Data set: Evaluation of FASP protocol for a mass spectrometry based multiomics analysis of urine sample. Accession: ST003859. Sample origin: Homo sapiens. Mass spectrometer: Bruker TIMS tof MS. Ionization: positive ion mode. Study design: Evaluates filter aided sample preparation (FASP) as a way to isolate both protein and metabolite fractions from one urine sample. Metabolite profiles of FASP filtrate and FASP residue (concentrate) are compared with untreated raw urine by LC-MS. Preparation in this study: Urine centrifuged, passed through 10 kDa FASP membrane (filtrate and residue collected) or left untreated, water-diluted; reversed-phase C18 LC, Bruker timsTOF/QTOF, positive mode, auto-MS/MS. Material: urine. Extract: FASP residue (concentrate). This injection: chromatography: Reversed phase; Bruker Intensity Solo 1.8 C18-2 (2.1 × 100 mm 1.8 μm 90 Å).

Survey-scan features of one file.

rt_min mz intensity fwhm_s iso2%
5.90 405.1284 2.3e3 7 -
5.90 533.2797 2.2e3 5 -
5.91 229.1173 1.0e4 7 -
5.91 275.1092 4.0e3 7 -
5.91 325.1751 3.4e3 4 -
5.91 253.1265 2.8e3 7 -
5.91 775.8527 2.4e3 5 -
5.92 549.2055 4.4e3 5 -
5.92 439.1706 3.5e3 7 -
5.92 75.0226 2.4e3 4 -
5.92 160.0750 2.3e3 4 -
5.93 326.1584 1.2e4 4 -
5.93 142.0644 7.5e3 5 -
5.93 61.0071 7.1e3 5 -
5.93 62.0148 7.1e3 4 -
5.93 159.0909 5.8e3 5 -
5.93 132.0803 4.7e3 5 -
5.93 643.2584 4.7e3 4 -
5.93 452.2461 4.3e3 4 -
5.93 90.0454 4.1e3 4 -
5.93 616.2399 4.1e3 5 -
5.93 409.1852 4.1e3 3 -
5.93 607.2114 3.8e3 5 -
5.93 53.0020 3.1e3 10 -
5.93 117.0694 3.0e3 5 -
5.93 287.1585 2.3e3 6 -
5.93 275.1222 2.2e3 6 -
5.94 63.0227 9.6e3 5 -
5.94 864.9112 4.6e3 4 -
5.94 74.0148 3.7e3 4 -
5.94 485.2016 3.6e3 4 -
5.94 50.0148 3.0e3 5 -
5.94 130.0644 2.8e3 5 -
5.94 261.0892 2.7e3 5 -
5.94 885.3190 2.4e3 4 -
5.94 621.1900 2.3e3 4 -
5.95 65.0383 8.7e3 10 -
5.95 285.1435 4.5e3 6 -
5.95 371.2272 2.4e3 4 -
5.96 92.0493 3.2e3 8 -
5.96 311.1221 2.8e3 6 -
5.96 83.0490 2.7e3 5 -
5.97 295.1640 1.1e4 5 -
5.97 687.3591 9.7e3 4 -
5.97 85.0282 9.3e3 5 -
5.97 258.1118 5.4e3 5 -
5.97 417.1012 3.9e3 6 -
5.97 60.0808 3.7e3 4 -
5.97 428.1173 3.1e3 5 -
5.97 344.1263 2.2e3 5 -
5.97 241.0695 2.2e3 7 -
5.98 267.1326 7.9e3 9 -
5.98 318.1648 7.4e3 5 -
5.98 385.7278 4.4e3 3 -
5.98 373.1104 3.9e3 7 -
5.98 342.2371 2.8e3 4 -
5.98 321.1792 2.5e3 6 -
5.98 458.1868 2.3e3 6 -
5.98 516.2056 2.2e3 4 -
5.98 76.0181 2.2e3 5 -
5.99 124.0499 1.1e4 5 -
5.99 130.0493 7.1e3 7 -
5.99 551.2328 3.9e3 5 -
5.99 264.0860 3.7e3 6 -
5.99 921.3891 3.1e3 6 -
5.99 379.1353 2.9e3 6 -
5.99 771.3791 2.8e3 5 -
5.99 193.0710 2.7e3 5 -
5.99 94.0284 2.2e3 7 -
6.00 201.0319 6.3e3 5 -
6.00 154.0490 4.0e3 7 -
6.00 333.0740 3.1e3 5 -
6.00 506.1501 2.9e3 5 -
6.00 395.1538 2.2e3 6 -
6.00 187.1068 2.2e3 6 -
6.01 197.0550 9.1e3 6 -
6.01 300.1543 5.5e3 9 -
6.01 883.9173 4.2e3 5 -
6.01 221.1008 2.5e3 4 -
6.01 453.1851 2.4e3 5 -
6.01 883.6670 2.2e3 5 -
6.02 332.1803 1.1e4 5 -
6.02 120.0437 9.3e3 8 -
6.02 215.1019 6.0e3 5 -
6.02 826.8951 4.6e3 5 -
6.02 269.1484 2.6e3 11 -
6.02 361.1112 2.4e3 6 -
6.03 376.1697 9.7e3 6 -
6.03 286.1387 7.8e3 7 -
6.03 353.1694 6.4e3 4 -
6.03 323.1197 3.7e3 6 -
6.03 681.7386 3.2e3 6 -
6.03 376.1223 3.1e3 6 -
6.03 227.1377 3.0e3 6 -
6.03 245.0797 2.5e3 5 -
6.03 381.0777 2.3e3 6 -
6.03 511.1765 2.1e3 3 -
6.04 289.0882 6.7e3 6 -
6.04 338.1331 6.7e3 6 -
6.04 262.1095 5.5e3 5 -
6.04 211.1070 4.8e3 7 -
6.04 349.0711 4.0e3 10 -
6.04 283.1275 3.6e3 6 -
6.04 313.6779 3.5e3 5 -
6.04 267.1063 2.7e3 6 -
6.04 253.1150 2.6e3 8 -
6.05 543.2029 8.0e3 4 -
6.05 328.1746 2.4e3 8 -
6.06 197.0914 5.5e3 8 -
6.06 317.0855 3.1e3 6 -
6.06 410.1538 2.2e3 6 -
6.07 209.1277 8.0e3 6 -
6.07 398.1906 5.2e3 5 -
6.07 573.0028 4.8e3 4 -
6.07 313.1135 4.6e3 6 -
6.07 100.0754 4.5e3 6 -
6.07 782.8620 4.0e3 4 -
6.07 132.1011 3.9e3 4 -
6.07 162.0404 3.3e3 5 -
6.07 174.1118 3.0e3 5 -
6.07 136.0611 2.5e3 5 -
6.08 277.1154 1.1e4 6 -
6.08 369.0802 8.4e3 6 -
6.08 328.1379 6.2e3 4 -
6.08 237.1225 3.8e3 6 -
6.08 196.0942 3.7e3 6 -
6.08 254.1488 3.7e3 6 -
6.08 231.1330 3.0e3 7 -
6.08 225.1225 2.9e3 11 -
6.08 324.1437 2.5e3 5 -
6.08 141.0541 2.4e3 6 -
6.08 522.2696 2.4e3 5 -
6.08 300.1796 2.4e3 5 -
6.09 169.0488 9.7e3 6 -
6.09 367.0622 8.3e3 6 -
6.09 368.1384 2.7e3 5 -
6.10 311.1595 3.5e3 5 -
6.10 238.0554 3.1e3 6 -
6.10 877.0809 2.7e3 3 -
6.10 355.1844 2.2e3 5 -
6.11 287.1591 6.0e3 5 -
6.12 130.1584 4.6e3 4 -
6.12 245.1855 4.5e3 4 -
6.12 242.0507 3.7e3 7 -
6.12 218.0419 2.9e3 7 -
6.13 342.0852 1.1e4 6 -
6.13 284.0609 9.8e3 6 -
6.13 754.8693 8.6e3 7 -
6.13 352.1014 8.5e3 7 -
6.13 251.1380 7.9e3 5 -
6.13 176.0370 7.1e3 6 -
6.13 310.0909 6.7e3 8 -
6.13 535.1542 5.6e3 5 -
6.13 711.3493 3.6e3 4 -
6.13 364.1963 3.4e3 4 -
6.13 164.0371 3.3e3 7 -
6.13 569.2838 3.2e3 5 -
6.13 402.2271 3.0e3 5 -
6.13 176.0700 2.9e3 6 -
6.13 364.1520 2.8e3 11 -
6.13 312.0504 2.6e3 5 -
6.13 372.0911 2.5e3 9 -
6.13 366.1128 2.4e3 7 -
6.13 93.0332 2.3e3 6 -
6.13 371.1438 2.3e3 8 -
6.15 306.0427 4.4e3 6 -
6.15 133.0853 3.7e3 5 -
6.15 177.1115 3.4e3 5 -
6.15 209.0800 2.9e3 8 -
6.15 744.8315 2.8e3 5 -
6.15 330.1471 2.3e3 6 -
6.15 45.0335 2.2e3 5 -
6.15 629.1089 2.1e3 4 -
6.16 60.0806 9.7e3 5 -
6.16 164.0700 8.5e3 6 -
6.16 786.1333 7.5e3 5 -
6.16 785.8825 4.6e3 5 -
6.16 127.0747 4.2e3 6 -
6.16 293.1101 3.8e3 6 -
6.16 682.3858 3.6e3 5 -
6.16 384.1994 3.5e3 4 -
6.16 428.1901 3.4e3 5 -
6.16 384.1277 2.9e3 8 -
6.16 303.1060 2.3e3 7 -
6.16 210.1595 2.3e3 5 -
6.17 300.2005 1.2e4 5 -
6.17 681.2408 7.9e3 4 12
6.17 343.0978 5.5e3 6 -
6.17 716.3061 5.0e3 5 -
6.17 560.2220 3.9e3 4 -
6.17 327.1539 2.6e3 5 -
6.17 255.0837 2.4e3 8 -
6.17 434.1643 2.3e3 6 -
6.17 1239.0613 2.2e3 3 -
6.18 290.1949 8.1e3 7 -
6.18 89.0595 5.0e3 5 -
6.18 241.1062 3.4e3 6 -
6.18 223.0958 3.3e3 6 -
6.18 225.0607 3.1e3 6 -
6.18 439.1205 2.5e3 5 -
